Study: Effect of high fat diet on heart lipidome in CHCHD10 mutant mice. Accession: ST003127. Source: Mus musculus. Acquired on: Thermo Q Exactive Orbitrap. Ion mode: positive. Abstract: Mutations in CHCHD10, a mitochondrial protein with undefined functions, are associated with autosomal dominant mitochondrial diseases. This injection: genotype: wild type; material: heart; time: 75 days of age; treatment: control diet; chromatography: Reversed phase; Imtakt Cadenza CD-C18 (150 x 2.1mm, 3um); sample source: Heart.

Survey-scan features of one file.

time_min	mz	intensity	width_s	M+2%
22.21	846.693	4.7e6	9	18
22.21	780.670	2.1e6	12	-
22.21	754.655	1.3e6	12	-
22.21	654.638	1.2e6	12	-
22.21	684.650	3.8e5	14	-
22.21	760.619	3.3e5	9	-
22.21	811.640	3.3e5	8	-
22.21	395.352	3.3e5	9	-
22.21	612.607	3.2e5	17	-
22.21	922.724	3.2e5	21	-
22.21	774.674	2.8e5	19	-
22.21	482.405	2.7e5	91	-
22.23	723.733	3.8e6	8	12
22.23	709.717	2.9e6	8	12
22.23	660.568	2.2e6	8	-
22.23	586.592	1.4e6	8	12
22.23	907.778	1.0e6	27	-
22.23	807.689	1.0e6	20	-
22.23	264.268	4.3e5	8	-
22.23	831.673	2.9e5	8	-
22.23	902.692	2.6e5	19	-
22.25	666.649	2.0e6	8	-
22.25	580.602	1.6e6	8	-
22.25	680.665	1.1e6	9	-
22.25	695.699	8.6e5	8	-
22.25	369.336	5.2e5	11	-
22.25	721.718	4.9e5	14	-
22.27	742.634	1.3e6	9	-
22.27	809.698	4.9e5	12	-
22.27	826.711	3.2e5	20	-
22.27	1121.997	2.9e5	62	-
22.29	771.737	3.8e5	8	-
22.29	865.713	2.8e5	6	-
22.31	843.730	4.1e6	13	20
22.31	607.566	7.1e5	9	-
22.31	846.635	5.9e5	7	-
22.31	589.555	4.4e5	9	-
22.31	660.953	2.6e5	49	-
22.33	749.547	3.1e6	6	-
22.33	906.773	1.7e6	27	-
22.33	717.621	6.4e5	13	-
22.33	898.723	5.8e5	20	-
22.33	723.589	3.7e5	7	-
22.33	880.703	3.0e5	7	-
22.33	694.598	2.7e5	8	-
22.33	827.711	2.7e5	13	-
22.35	771.603	1.8e6	7	-
22.35	786.639	1.4e6	8	-
22.35	765.522	1.0e6	7	-
22.35	535.379	6.1e5	7	-
22.35	773.628	2.8e5	5	-
22.37	980.278	1.7e6	8	84
22.37	645.488	9.6e5	11	-
22.37	732.614	6.8e5	19	-
22.37	880.756	4.6e5	26	-
22.37	671.504	4.4e5	7	-
22.37	591.441	4.0e5	8	-
22.37	603.441	3.4e5	7	-
22.37	709.555	3.2e5	6	-
22.37	701.607	3.0e5	7	-
22.37	957.777	2.7e5	6	-
22.39	718.634	3.3e6	14	13
22.39	680.618	2.8e6	7	13
22.39	621.487	2.3e6	9	-
22.39	626.590	1.6e6	6	-
22.39	768.672	1.5e6	9	-
22.39	932.789	1.4e6	26	-
22.39	571.472	8.5e5	11	-
22.39	878.744	8.5e5	13	-
22.39	577.425	8.3e5	7	-
22.39	758.628	7.8e5	12	-
22.39	785.619	6.8e5	6	-
22.39	1014.786	6.5e5	5	-
22.39	467.315	6.3e5	7	-
22.39	988.852	5.9e5	8	-
22.39	627.569	5.6e5	7	-
22.39	545.456	4.6e5	13	-
22.39	441.299	4.4e5	9	-
22.39	610.612	4.4e5	11	-
22.39	523.379	4.1e5	9	-
22.39	399.253	3.7e5	8	-
22.39	455.315	3.7e5	8	-
22.39	661.952	3.3e5	46	-
22.39	764.521	3.2e5	9	-
22.39	809.587	3.0e5	22	-
22.39	570.458	2.7e5	55	-
22.39	836.734	2.7e5	9	-
22.40	904.759	3.5e6	11	-
22.40	830.661	3.4e6	8	13
22.40	834.599	2.4e6	44	-
22.40	577.519	2.4e6	8	-
22.40	930.775	2.3e6	12	-
22.40	794.687	1.9e6	9	24
22.40	654.603	1.9e6	7	-
22.40	651.647	1.8e6	7	-
22.40	856.702	1.5e6	12	-
22.40	812.696	1.5e6	9	-
22.40	1031.807	1.5e6	12	28
22.40	656.581	1.4e6	18	-
22.40	758.568	1.1e6	45	-
22.40	1004.787	1.1e6	9	43
22.40	385.273	5.9e5	12	-
22.40	509.362	5.3e5	8	-
22.40	674.607	4.9e5	6	-
22.40	887.731	4.9e5	12	-
22.40	838.670	4.5e5	11	-
22.40	820.701	4.0e5	9	-
22.40	921.751	3.9e5	13	-
22.40	665.512	3.8e5	7	-
22.40	974.837	3.6e5	13	-
22.40	862.747	3.5e5	15	-
22.40	1080.818	3.0e5	5	-
22.40	619.566	2.7e5	8	-
22.42	648.606	4.2e6	8	14
22.42	531.408	2.9e6	192	-
22.42	662.643	2.2e6	12	-
22.42	744.646	1.9e6	11	-
22.42	806.686	1.8e6	22	-
22.42	644.634	1.4e6	10	-
22.42	807.573	8.5e5	19	-
22.42	630.595	8.0e5	6	-
22.42	676.658	6.9e5	8	-
22.42	889.768	6.5e5	14	-
22.42	531.492	5.5e5	6	-
22.42	853.728	5.0e5	8	-
22.42	916.706	4.9e5	14	-
22.42	545.508	3.7e5	5	-
22.42	898.498	3.6e5	7	-
22.44	841.680	3.7e6	9	20
22.44	819.625	2.8e6	8	23
22.44	835.599	2.4e6	12	22
22.44	832.700	2.0e6	16	33
22.44	477.445	5.4e5	6	-
22.44	915.781	5.4e5	12	-
22.44	881.472	5.3e5	9	-
22.46	624.628	3.3e6	9	14
22.46	882.717	1.2e6	21	-
22.46	886.722	7.8e5	9	-
22.46	734.569	6.7e5	20	-
22.46	706.632	5.2e5	9	-
22.48	668.654	4.0e6	9	-
22.48	796.632	2.0e6	9	-
22.48	663.646	1.0e6	12	-
22.48	694.681	8.7e5	7	-
22.48	726.638	8.1e5	7	-
22.48	698.664	4.4e5	6	-
22.48	808.643	4.2e5	13	-
22.50	1030.803	2.2e6	12	-
22.50	737.748	2.0e6	7	-
22.50	723.732	1.9e6	7	-
22.50	858.718	1.9e6	15	-
22.50	673.517	1.6e6	8	-
22.50	700.624	1.5e6	7	-
22.50	1056.820	1.5e6	10	74
22.50	680.664	1.1e6	8	-
22.50	532.411	1.1e6	33	-
22.50	338.341	8.9e5	58	-
22.50	645.636	7.8e5	10	-
22.50	585.487	7.6e5	7	-
22.50	600.605	6.6e5	7	-
22.50	658.611	4.6e5	7	-
22.50	840.682	4.3e5	9	-
22.52	834.659	4.2e5	7	-
22.52	677.001	3.5e5	5	-
22.52	663.948	3.5e5	41	-
22.52	840.727	3.4e5	12	-
22.52	1155.097	3.4e5	16	-
22.54	547.472	3.7e6	8	-
22.54	799.645	2.8e6	14	-
22.54	682.598	2.4e6	7	-
22.54	683.599	2.3e6	7	-
22.54	708.612	2.3e6	8	24
22.54	934.804	1.3e6	21	-
22.54	908.789	6.3e5	19	-
22.54	1078.820	5.9e5	6	-
22.54	594.619	3.2e5	6	-
22.54	870.728	3.2e5	19	-
22.56	883.719	9.6e5	19	-
22.56	908.733	7.2e5	12	-
22.58	599.543	3.2e6	14	-
22.58	599.582	8.8e5	6	-
22.58	1054.295	7.7e5	5	88
22.58	599.410	6.9e5	12	-
22.58	659.561	4.3e5	9	-
22.60	787.666	3.5e6	21	-
22.60	810.600	3.4e6	42	20
22.60	792.552	2.7e6	5	-
22.60	786.599	2.5e6	17	-
22.60	813.686	1.8e6	5	-
22.60	621.629	1.1e6	12	-
22.60	1187.750	8.2e5	12	-
22.60	677.607	7.8e5	8	-
22.60	754.651	7.6e5	8	-
22.60	664.585	4.5e5	10	-
22.62	617.512	4.0e6	10	11
22.62	833.471	3.9e6	13	-
22.62	1169.739	2.0e6	9	19
22.62	782.684	1.9e6	10	10
22.62	659.594	1.7e6	10	-
22.62	395.352	6.6e5	7	-
